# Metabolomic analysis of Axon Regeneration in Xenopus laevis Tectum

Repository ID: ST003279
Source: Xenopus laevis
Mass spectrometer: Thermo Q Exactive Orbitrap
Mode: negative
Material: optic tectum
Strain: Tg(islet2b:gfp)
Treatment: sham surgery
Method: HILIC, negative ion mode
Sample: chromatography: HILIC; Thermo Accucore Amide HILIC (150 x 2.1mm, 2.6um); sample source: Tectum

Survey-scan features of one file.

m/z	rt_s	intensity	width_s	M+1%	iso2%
170.8701	472	1.9e4	9	-	-
134.8642	472	1.8e4	7	-	-
238.9316	472	1.6e4	10	-	-
172.8672	472	1.2e4	9	-	-
158.8459	472	1.1e4	9	-	-
174.9554	472	1.1e4	8	-	-
180.8990	472	8.5e3	9	-	-
136.8621	472	8.1e3	9	-	-
160.9146	472	7.3e3	9	-	-
172.9406	472	6.9e3	9	-	-
306.9194	472	6.6e3	9	-	-
189.9310	472	6.3e3	9	-	-
161.8416	472	5.9e3	9	-	-
258.9161	472	5.9e3	9	-	-
127.0002	472	5.8e3	12	-	-
208.9342	472	5.6e3	9	-	-
166.8324	472	5.0e3	7	-	-
240.9287	472	4.9e3	9	-	-
242.9435	472	4.9e3	9	-	-
296.8906	472	4.8e3	8	-	-
235.0836	472	4.7e3	13	-	-
119.9459	472	4.7e3	10	-	-
129.9748	472	4.6e3	9	-	-
248.8871	472	4.5e3	8	-	-
257.9192	472	4.3e3	7	-	-
164.9266	472	3.6e3	8	-	-
326.9036	472	3.5e3	8	-	-
230.8998	472	3.5e3	9	-	-
154.9179	472	3.5e3	9	-	-
169.8732	472	3.4e3	8	-	-
256.0496	472	3.4e3	8	-	-
374.9070	472	3.4e3	9	-	-
126.8800	472	3.0e3	8	-	-
170.8325	472	2.9e3	7	-	-
204.9437	472	2.9e3	7	-	-
150.8858	472	2.7e3	8	-	-
179.9022	472	2.7e3	9	-	-
364.8780	472	2.5e3	7	-	-
235.9260	472	2.5e3	9	-	-
182.0219	472	2.4e3	7	-	-
182.8961	472	2.4e3	9	-	-
152.8828	472	2.4e3	9	-	-
247.8903	472	2.3e3	8	-	-
286.0813	472	2.3e3	8	-	-
146.9377	472	2.2e3	7	-	-
159.8444	472	2.2e3	6	-	-
171.8703	472	2.1e3	9	-	-
128.8770	472	2.1e3	8	-	-
232.9146	472	2.0e3	7	-	-
194.9882	472	2.0e3	9	-	-
181.9758	472	2.0e3	9	-	-
316.8747	472	1.9e3	8	-	-
210.9313	472	1.9e3	7	-	-
96.9589	474	6.0e3	5	-	-
94.9239	474	5.9e3	8	-	-
164.9467	474	3.6e3	6	-	-
262.9764	474	2.5e3	12	-	-
255.8222	474	2.5e3	9	-	-
789.5531	474	1.8e3	5	-	-
257.8193	474	1.8e3	7	-	-
128.9585	475	9.4e3	12	-	-
316.9481	475	8.1e3	13	-	-
384.9358	475	3.7e3	12	-	-
232.9348	475	2.3e3	6	-	-
789.5618	481	2.1e3	13	-	-
132.8668	483	6.1e3	5	-	-
82.9706	483	5.1e3	6	-	-
80.9736	486	3.5e4	4	-	-
164.8354	486	1.6e4	5	-	-
102.9556	486	1.1e4	7	-	-
92.0058	486	8.2e3	6	-	-
82.9529	486	6.1e3	5	-	-
96.9589	486	5.2e3	7	-	-
172.8672	486	4.7e3	3	-	-
104.9527	486	4.4e3	7	-	-
112.9845	490	3.3e4	5	-	-
164.8354	495	4.4e4	4	-	-
190.9279	495	8.5e3	5	-	-
180.9724	498	3.0e4	7	-	-
208.9343	498	9.9e3	5	-	-
210.9314	498	4.0e3	7	-	-
254.9170	498	1.8e3	10	-	-
134.8638	499	7.9e3	7	-	-
102.9556	500	2.6e4	7	-	-
82.9707	500	2.6e4	5	-	-
92.0058	500	1.7e4	4	-	-
190.9278	500	8.1e3	5	-	-
92.9268	500	7.7e3	5	-	-
94.9239	500	5.4e3	13	-	-
247.8903	500	2.0e3	13	-	-
374.9070	500	1.9e3	9	-	-
172.0873	502	5.3e4	8	10	-
208.0643	502	3.0e4	6	9	36
132.8668	502	2.4e4	10	-	-
170.8701	502	1.8e4	8	-	-
170.9435	502	1.6e4	6	-	-
248.9605	502	1.5e4	14	-	-
158.8459	502	1.4e4	6	-	-
172.8672	502	1.3e4	8	-	-
174.9554	502	1.0e4	8	-	-
